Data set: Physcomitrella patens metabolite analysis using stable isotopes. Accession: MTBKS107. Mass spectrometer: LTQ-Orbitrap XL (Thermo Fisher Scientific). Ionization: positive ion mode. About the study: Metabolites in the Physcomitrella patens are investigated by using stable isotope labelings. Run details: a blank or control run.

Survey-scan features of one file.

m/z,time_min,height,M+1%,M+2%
168.016,5.73,6.3e3,-,-
154.486,5.73,5.5e3,-,-
207.985,5.76,2.8e4,-,-
110.522,5.76,2.3e4,-,-
199.984,5.76,1.8e4,38,-
366.867,5.76,6.8e3,-,-
255.232,5.76,6.6e3,-,-
142.993,5.79,3.5e4,-,-
141.995,5.79,1.2e4,-,-
578.657,5.79,1.1e4,-,-
216.003,5.79,1.0e4,-,-
178.045,5.79,9.7e3,-,-
245.988,5.79,8.3e3,-,-
158.007,5.79,8.2e3,-,-
100.510,5.79,7.5e3,-,-
489.257,5.79,5.7e3,-,-
519.193,5.79,5.6e3,-,-
169.486,5.79,5.4e3,-,-
235.993,5.79,5.3e3,-,-
246.012,5.79,5.2e3,-,-
250.942,5.79,5.0e3,-,-
392.866,5.82,2.0e4,-,-
172.956,5.82,1.2e4,-,-
294.955,5.82,9.5e3,-,-
249.970,5.82,8.4e3,-,-
222.996,5.82,5.4e3,-,-
199.981,5.84,1.2e4,-,-
187.996,5.84,9.1e3,-,-
128.971,5.84,8.6e3,-,-
116.970,5.84,8.0e3,-,-
305.892,5.84,7.9e3,-,-
347.817,5.84,5.9e3,-,-
144.036,5.84,5.5e3,-,-
380.077,5.84,5.1e3,-,-
113.958,5.84,5.1e3,-,-
365.884,5.84,4.7e3,-,-
208.985,5.84,4.6e3,-,-
203.452,5.87,1.5e4,-,-
254.949,5.87,1.0e4,-,-
368.238,5.87,9.8e3,-,-
